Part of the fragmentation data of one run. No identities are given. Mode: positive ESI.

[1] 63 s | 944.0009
peak_mz,relative abundance %
359.0565,4
413.2712,4
428.1594,4
429.1596,4
441.1536,4
535.8987,5
778.5165,4
781.0427,4
911.6511,3
943.9925,100

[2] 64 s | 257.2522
peak_mz,relative abundance %
82.9625,16
95.0851,20
97.0613,36
101.0578,36
103.0748,100
105.0681,19
109.0981,30
111.0780,39
117.0897,55
121.1000,37
123.1203,31
125.0969,41
125.1299,18
127.1474,18
131.1033,54
139.1093,28
149.1313,87
153.1251,29
155.1405,18
163.0722,26
163.1449,36
164.1465,29
165.1249,18
167.1418,20
173.1496,24
181.1565,40
187.1646,17
195.1727,25
201.1839,36
205.1790,17
206.9641,17
210.1944,17
215.2008,42
219.2051,23
255.1082,20
255.2270,18

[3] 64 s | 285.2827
peak_mz,relative abundance %
95.0836,70
97.0653,24
101.0582,26
103.0742,100
107.0851,40
108.0894,22
111.1122,28
117.0876,43
121.0983,32
123.1158,28
125.0939,45
131.1035,24
135.1160,40
137.1307,49
139.1106,78
140.1105,28
145.1225,26
149.1308,40
153.1273,53
159.1363,41
163.1447,33
177.1605,32
187.1696,60
188.1679,32
195.1764,22
201.1837,38
205.1889,22
209.1886,26
229.2126,32
243.2312,40
247.2361,57
261.2404,23
265.2493,43
266.2547,24
267.2706,26
283.1552,24

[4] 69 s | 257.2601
peak_mz,relative abundance %
95.0870,14
97.0993,26
101.0550,23
103.0760,100
107.0831,15
109.1051,15
111.0779,33
111.1157,23
113.0606,13
115.0758,15
117.0901,33
121.0979,20
125.0923,29
127.9895,16
131.1077,50
135.1149,23
139.1083,26
141.1573,14
145.1199,41
149.1310,21
153.1242,30
173.1518,22
174.1510,14
177.1623,31
181.1582,15
187.1667,17
199.1665,13
201.1837,34
215.1985,39
216.2063,17
219.2085,25
219.2543,13
235.0036,13
237.2164,29
239.1470,15
255.2288,20

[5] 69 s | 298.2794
peak_mz,relative abundance %
95.0843,2
103.0757,2
109.0992,4
123.1158,4
145.1224,3
177.1628,2
187.1710,2
195.1755,3
201.1853,2
215.1960,3
219.2063,4
238.2240,3
239.2338,17
240.2406,4
257.2462,100
258.2493,21
259.2529,2
275.2570,25
276.2571,6

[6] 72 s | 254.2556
peak_mz,relative abundance %
95.0840,100
101.0589,28
103.0746,86
111.1157,39
115.0757,30
117.0916,62
121.0943,31
125.0956,30
131.1066,58
139.1092,34
143.1078,36
145.1280,44
149.1302,39
153.1293,27
159.1330,33
160.1378,34
163.0722,31
167.1416,38
169.1008,30
173.1534,23
181.1562,38
187.1677,52
192.1432,31
195.1714,41
201.1819,69
215.1928,28
217.1516,34
219.2069,89
237.2231,97
239.2316,38

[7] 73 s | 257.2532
peak_mz,relative abundance %
95.0844,26
97.0632,23
97.1007,19
98.1037,13
103.0740,100
109.0989,21
111.0800,27
115.0726,23
117.0889,54
121.0974,14
123.1157,22
131.1057,34
135.1160,30
136.1175,15
139.1098,26
140.1505,13
145.1215,43
149.1314,29
153.1256,30
153.1707,13
159.1353,20
163.0798,13
163.1438,21
167.1387,27
173.1542,54
177.1597,13
181.1573,21
187.1678,35
195.1696,20
201.1803,33
202.1897,17
219.2090,35
220.2101,29
234.2059,13
237.2147,26
238.2249,16

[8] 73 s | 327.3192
peak_mz,relative abundance %
95.0842,4
97.0961,3
103.0764,3
109.0999,2
111.1159,3
113.1325,3
117.0892,3
123.1170,3
125.0962,3
137.1322,3
153.1609,3
215.1995,4
249.2565,3
267.2672,16
268.2690,6
285.2765,100
286.2804,20
287.2823,3
303.2872,21
304.2899,4

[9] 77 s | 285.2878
peak_mz,relative abundance %
93.0660,16
95.0849,15
97.0614,16
97.1011,27
101.0594,18
103.0736,100
107.0850,23
109.1010,47
111.0799,25
111.1156,22
115.0729,29
117.0906,62
121.0985,21
125.0934,26
131.1048,39
139.1097,36
145.1212,38
149.1308,36
153.1275,44
159.1351,18
163.1472,33
167.1426,23
174.1525,14
177.1621,45
187.1652,57
188.1692,17
191.1763,16
195.1723,35
201.1826,25
215.1969,27
220.1945,17
229.2148,21
243.2300,66
247.2364,22
265.2532,19
283.2664,16

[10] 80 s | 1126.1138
peak_mz,relative abundance %
144.0799,5
146.0582,19
147.0602,10
170.0639,12
188.0688,100
189.0749,9
205.0957,67
206.0976,11
207.1052,5
209.0774,7
301.1364,6
611.4981,6
668.0948,6
789.9797,9
922.0041,36
922.1572,9
923.0136,13
949.0605,7
1006.9906,6

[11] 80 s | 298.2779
peak_mz,relative abundance %
95.0837,4
103.0765,4
109.1010,4
111.1201,2
117.0909,3
123.1142,2
125.1289,2
131.1100,3
167.1407,4
221.2253,6
222.2289,3
239.2359,9
240.2398,4
257.2455,100
258.2495,25
275.2567,20
276.2581,8

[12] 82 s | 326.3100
peak_mz,relative abundance %
95.0841,4
103.0736,4
109.1014,4
111.1170,3
121.1009,3
123.1157,4
135.1118,2
139.1106,3
181.1584,2
193.1919,4
201.1831,3
229.2105,2
265.2513,3
267.2664,11
268.2695,4
285.2770,100
286.2807,30
287.2886,4
303.2882,18
304.2918,7

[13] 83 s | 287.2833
peak_mz,relative abundance %
95.0830,3
103.0743,17
109.1016,3
111.1170,6
112.1134,4
113.0966,4
117.0905,11
121.0999,5
125.0942,6
131.1081,10
133.1107,4
135.1155,6
137.1322,5
153.1273,3
158.1315,3
159.1392,9
163.1445,6
167.1408,5
168.9794,3
171.1418,4
173.1541,5
181.1543,3
187.1702,11
201.1845,9
209.1897,4
215.2002,5
229.2133,6
230.2182,4
237.2248,4
243.2262,3
247.2408,6
265.2610,4
267.2649,6
272.2686,4
285.2767,100
287.2802,5

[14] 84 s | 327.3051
peak_mz,relative abundance %
95.0831,5
103.0721,4
107.0851,2
109.1002,7
123.1150,5
139.1097,3
139.1497,2
155.1778,2
165.1585,2
167.1790,3
177.1603,3
187.1690,3
247.2440,3
250.2540,2
267.2667,14
268.2688,7
285.2759,100
286.2788,20
287.2805,4
303.2859,20
304.2871,8
306.2957,2

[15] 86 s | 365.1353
peak_mz,relative abundance %
103.0199,8
115.1120,7
239.2347,7
243.0971,7
285.2836,6
286.2792,6
304.1699,6
363.2610,13
365.1338,100

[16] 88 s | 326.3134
peak_mz,relative abundance %
95.0845,2
97.0987,3
109.1009,2
111.0759,2
123.1160,4
125.0955,3
137.1314,3
141.1644,2
157.1230,3
159.1372,2
167.1803,2
193.1957,3
199.1677,2
201.1845,2
216.2052,2
266.2528,3
267.2670,15
268.2712,4
285.2767,100
286.2820,24
287.2830,5
303.2872,22
304.2893,4

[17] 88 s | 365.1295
peak_mz,relative abundance %
103.0744,10
105.0335,8
143.9966,11
238.0798,8
250.0854,9
252.8491,10
285.2635,9
301.1328,8
316.1371,8
321.2052,9
337.1624,9
341.1607,8
365.1337,100

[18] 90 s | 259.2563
peak_mz,relative abundance %
95.0789,5
97.1020,9
101.0586,6
102.0656,6
103.0750,25
107.0871,6
109.1025,5
111.0803,14
112.1155,6
113.0923,6
117.0889,10
118.0917,6
123.1133,11
125.0940,11
131.1040,22
135.1170,13
140.1162,6
145.1238,6
149.1134,6
149.1335,11
153.1272,10
159.1342,16
160.1504,6
162.1417,8
163.1291,7
168.1456,6
173.1538,6
174.1572,7
187.1651,6
195.1672,6
216.1947,10
218.1636,6
219.2063,11
222.0601,6
257.1478,6
257.2459,100

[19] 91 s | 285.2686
peak_mz,relative abundance %
95.0860,66
103.0750,43
107.0838,27
109.1028,44
111.0794,74
117.0899,77
121.0989,64
123.1140,37
125.0941,66
131.1060,70
135.1137,41
139.1093,77
145.1190,51
149.1305,42
150.1324,37
153.1234,45
159.1387,52
163.1475,60
164.1555,43
167.1448,61
173.1510,61
177.1608,64
187.1661,36
191.1790,34
195.1789,35
201.1832,44
215.1976,62
219.2001,26
233.2103,43
243.2308,67
247.2381,73
248.2421,36
257.2421,39
261.2332,29
265.2514,100
266.2538,30

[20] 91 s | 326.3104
peak_mz,relative abundance %
95.0846,4
97.0992,4
103.0748,3
109.1005,2
111.1162,3
123.1161,3
141.1613,3
149.1316,2
185.1528,2
215.2034,3
229.2130,4
249.2530,2
265.2549,3
267.2661,16
268.2693,4
285.2778,100
286.2798,25
287.2824,4
303.2875,21
304.2911,4

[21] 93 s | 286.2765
peak_mz,relative abundance %
95.0844,15
97.0619,13
101.0585,39
103.0741,45
109.1000,27
111.0813,25
111.1153,45
117.0896,49
121.1011,22
123.1225,13
125.0944,35
125.1289,22
126.1353,15
131.1063,25
139.1106,45
140.1183,17
145.1222,25
149.1289,26
153.1279,21
159.1350,15
160.1422,20
161.1332,16
163.1479,45
177.1614,14
187.1676,34
201.1853,37
205.1945,18
209.2011,19
215.1993,21
229.2117,47
244.2332,15
247.2440,15
257.0840,15
266.0938,15
283.2647,25
286.2808,100

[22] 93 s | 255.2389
peak_mz,relative abundance %
95.0868,27
97.0634,28
97.0981,20
98.1057,15
99.9874,25
101.0598,16
103.0739,100
104.0780,16
109.0963,21
111.0759,18
111.1115,16
121.0724,18
125.0956,41
125.1311,16
130.0513,15
135.1170,41
136.1177,14
137.1307,15
139.1124,67
145.1257,20
149.1363,18
153.1211,15
153.1634,16
159.1370,37
163.1434,40
172.1419,15
173.1506,14
181.1574,14
185.1609,19
187.1654,33
191.1661,17
201.1844,25
215.1993,27
219.2090,88
236.9462,15
237.2200,29

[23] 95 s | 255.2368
peak_mz,relative abundance %
89.0589,35
95.0849,30
97.9915,32
98.0663,33
101.0567,30
103.0727,95
104.0800,33
105.0702,29
111.0792,48
111.1134,28
131.1079,55
135.1146,46
140.1105,24
149.1303,73
153.1304,45
154.1393,27
157.1579,26
159.1373,73
163.1472,44
173.1530,28
177.1659,29
181.1555,39
186.9263,26
187.1660,54
191.1754,29
201.1859,100
203.9349,28
215.1957,45
219.2107,43
227.1072,24
230.2189,24
235.1988,28
237.2230,29
237.2523,27
239.1455,24
253.1337,29

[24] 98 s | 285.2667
peak_mz,relative abundance %
101.0558,44
103.0739,47
107.0842,24
111.0843,26
111.1178,27
113.0628,24
117.0901,44
121.0987,24
125.0924,30
125.1299,39
129.0888,39
129.1257,24
131.1110,29
135.1200,24
143.1049,43
153.1262,41
159.1358,51
163.1475,26
164.1479,28
173.1510,28
181.1613,34
185.1532,27
187.1662,59
201.1842,41
205.1918,32
209.1909,28
215.2026,66
226.2273,26
229.2112,46
247.2401,61
248.2453,30
251.2474,28
261.2373,29
265.2491,100
266.2171,36
283.2623,44

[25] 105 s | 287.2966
peak_mz,relative abundance %
101.0579,7
103.0750,20
105.0845,9
109.1005,10
112.0798,13
113.1326,7
115.0742,16
117.0881,13
121.1008,7
123.1155,14
125.1016,15
126.1362,8
131.9675,7
135.1138,20
139.1095,8
143.1129,7
145.1184,7
149.1299,20
152.1121,7
153.1261,31
159.1413,7
163.1472,7
165.1551,8
171.1375,11
173.1461,13
181.1537,9
182.1649,7
187.1682,12
195.1741,8
197.1890,7
217.2016,11
223.1964,8
244.2307,14
247.2427,17
257.2436,7
285.2763,100

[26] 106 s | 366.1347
peak_mz,relative abundance %
110.9880,18
148.9921,17
152.0606,18
157.0010,19
183.0999,17
189.0097,17
209.0805,17
243.0984,32
266.1004,18
285.2771,17
317.1986,18
318.2015,20
325.2088,18
341.1719,17
341.2419,14
364.1967,18
366.1350,100

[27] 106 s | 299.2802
peak_mz,relative abundance %
90.0621,2
95.0844,6
96.0879,2
97.1060,3
103.0709,2
107.0810,2
109.0982,4
117.0915,3
121.1017,2
123.1163,3
137.1321,5
142.1631,3
149.1268,3
150.1373,3
159.1131,2
159.1407,2
182.1630,3
187.1657,4
195.1729,2
209.0862,2
237.2157,3
239.2357,17
257.2456,100
258.2494,30
259.2514,6
275.2550,19
276.2627,5

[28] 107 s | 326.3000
peak_mz,relative abundance %
95.0844,3
97.1012,2
101.0607,4
103.0753,4
109.1014,2
111.1156,4
123.1170,6
125.1298,2
137.1356,4
193.1911,2
229.2145,3
267.2660,14
268.2698,4
285.2767,100
286.2816,16
287.2860,5
303.2875,15
304.2916,4

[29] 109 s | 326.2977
peak_mz,relative abundance %
97.1023,3
103.0733,8
109.0994,4
111.1160,3
125.1319,3
138.1361,3
141.1621,3
167.1434,2
179.1799,2
183.2076,2
187.1645,6
199.2099,2
201.1807,2
243.2306,2
249.2482,2
265.2496,3
267.2675,12
268.2684,4
269.2720,2
285.2771,100
286.2797,19
303.2891,15
304.2896,3

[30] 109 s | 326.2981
peak_mz,relative abundance %
95.0829,4
103.0741,7
109.1001,4
111.1162,4
117.0898,3
123.1155,3
125.0956,2
125.1334,2
127.1475,3
137.1326,3
139.1129,3
149.1329,3
157.1191,3
159.1357,4
173.1516,2
187.1639,3
215.1989,3
224.2015,2
233.2091,2
247.2455,3
248.2421,3
267.2678,19
268.2672,4
280.2157,2
285.2767,100
286.2822,23
287.2811,3
303.2877,20
304.2907,8

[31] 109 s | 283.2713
peak_mz,relative abundance %
95.0845,22
97.1014,32
101.0584,18
103.0746,100
109.1001,70
110.1046,17
111.0785,23
111.1158,39
113.1317,24
117.0885,39
121.1004,25
123.1133,22
125.0949,30
129.0909,26
131.1064,47
135.1158,25
138.1384,18
139.1087,28
143.1034,17
144.1088,18
145.1202,26
153.1258,33
159.1357,40
163.1465,27
167.1424,27
173.1507,32
185.1557,20
187.1673,37
191.1755,24
201.1841,70
209.1869,27
215.1956,37
219.2051,17
229.2142,40
247.2370,34
265.2522,44

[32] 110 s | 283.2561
peak_mz,relative abundance %
95.0845,39
97.0649,21
97.0953,29
102.0665,23
103.0744,51
107.0818,39
109.1012,48
111.1160,21
115.0737,25
117.0860,36
121.1031,28
125.0944,88
136.1130,23
149.1319,100
151.1476,41
153.1353,24
154.1295,47
159.1349,40
159.9720,23
165.1634,21
167.1429,21
173.1517,64
177.1632,39
181.1606,36
187.1665,43
191.1837,26
199.8896,21
201.1851,58
205.1976,23
215.1976,49
229.2179,47
235.0222,23
243.2325,27
247.2391,59
264.1355,25
265.2477,38

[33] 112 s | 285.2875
peak_mz,relative abundance %
95.0848,39
97.0996,39
98.1038,40
101.0605,38
103.0738,93
107.0823,37
109.1009,52
111.0787,68
111.1149,54
113.1317,37
117.0909,46
121.0997,81
131.1040,45
139.1109,48
143.1037,49
145.1205,46
149.1322,100
153.1278,48
159.1361,96
163.1456,38
173.1514,51
177.1592,52
181.1583,51
187.1667,73
191.1770,52
195.1757,45
201.1828,72
205.1839,32
209.1885,49
215.1978,77
219.1917,32
223.2112,31
229.2170,32
243.2282,75
247.2417,76
265.2558,51

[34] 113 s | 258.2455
peak_mz,relative abundance %
89.0555,14
97.1001,18
103.0341,13
103.0732,100
105.0438,13
109.1021,25
110.1017,13
115.0758,15
117.0892,19
121.0994,34
123.1143,21
125.0962,14
125.1312,25
126.1407,14
132.1068,15
135.1156,23
137.1331,13
139.1109,26
145.1208,22
149.1328,18
159.1359,29
167.1401,12
173.1489,13
174.1564,13
187.1685,54
201.1822,37
209.1926,15
214.9921,13
215.1959,23
216.2036,12
217.2104,14
219.2087,36
220.2153,13
233.0695,14
237.2171,18
258.2479,55

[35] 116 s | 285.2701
peak_mz,relative abundance %
93.0736,27
95.0839,48
97.1069,36
99.9377,27
103.0754,69
107.0864,31
112.1177,32
117.0895,85
118.0983,27
121.0977,44
125.0969,56
131.1055,33
135.1196,27
145.1229,33
149.1358,30
153.1273,46
157.1221,30
163.1510,51
167.1366,40
173.1510,54
177.1640,64
187.1648,73
191.1772,35
192.1846,27
195.1735,52
196.1796,31
201.1845,68
215.2013,60
219.2074,28
229.2202,30
243.2325,36
264.8953,30
265.2504,36
270.0697,42
283.1414,100
283.2650,46

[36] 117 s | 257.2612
peak_mz,relative abundance %
97.1000,32
101.0594,45
103.0750,100
107.0830,58
109.1022,31
111.0798,34
111.1172,23
115.0734,62
117.0914,49
121.0989,48
122.0984,20
123.1156,22
125.0964,44
131.1058,56
134.9463,19
135.1119,42
136.1221,24
137.1315,39
139.1111,28
145.1236,89
149.1311,58
153.1249,29
159.1369,51
160.1361,31
163.0747,18
167.1417,30
173.1508,45
177.1566,18
181.1556,28
187.1667,64
195.1716,19
201.1832,32
206.1783,19
219.2064,53
223.1279,19
237.2175,60

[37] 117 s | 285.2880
peak_mz,relative abundance %
93.0410,22
103.0740,64
107.0837,33
109.0995,29
111.0790,24
111.1141,31
117.0890,24
121.0992,84
123.1155,25
125.0976,53
129.0879,35
131.1084,27
131.1351,25
135.1143,69
139.1101,100
145.1208,61
149.1307,65
153.1253,77
159.1361,53
163.1488,33
167.1433,52
173.1522,26
174.1642,23
177.1600,25
179.1744,22
191.1770,32
195.1741,32
201.1846,50
205.1961,32
215.2011,37
229.2168,43
233.2100,53
241.2237,22
243.2292,75
247.2418,46
261.2401,32

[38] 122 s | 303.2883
peak_mz,relative abundance %
97.0746,8
103.0542,7
111.1115,7
113.0606,8
115.0501,9
123.0978,10
125.0960,5
131.1078,7
137.0583,16
140.1152,8
149.1352,10
173.1517,7
177.1602,8
197.0605,7
201.1817,15
215.2077,7
219.2073,10
225.0863,9
265.2485,5
271.2100,10
282.0991,8
283.2607,6
285.2751,100
286.2748,7
303.2862,12

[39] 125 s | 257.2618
peak_mz,relative abundance %
89.0611,19
91.0534,18
94.0794,20
95.0839,21
97.0609,18
103.0753,100
107.0853,18
111.1142,20
117.0883,53
117.1108,21
119.0812,18
123.1177,30
125.1289,18
129.0895,20
131.1080,42
133.0843,23
135.1129,29
137.1284,22
139.1122,49
145.1195,40
149.1292,19
153.1253,42
156.1302,24
159.1361,30
163.1460,30
173.1493,30
177.1429,33
177.1603,38
187.1669,75
195.1742,19
201.1253,18
201.1841,38
210.1166,21
219.2050,40
221.1101,21
233.2117,25

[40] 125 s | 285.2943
peak_mz,relative abundance %
101.0966,35
103.0741,82
104.0780,53
109.1019,33
111.0787,63
111.1161,47
117.0891,59
121.0991,34
125.0930,52
129.0903,37
131.1057,56
135.1155,75
139.1121,70
141.0912,29
143.1104,29
145.1219,29
149.1309,56
153.1246,91
160.1454,34
163.1477,34
167.1451,30
173.1537,58
174.1563,29
175.1574,30
180.0191,29
187.1665,62
191.1768,100
195.1783,30
199.1677,62
201.1862,42
205.1883,35
223.2111,33
224.9820,30
243.2304,56
265.2560,43
283.1545,57

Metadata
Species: Homo sapiens
Instrument: maXis
Material: skin swab
Dataset: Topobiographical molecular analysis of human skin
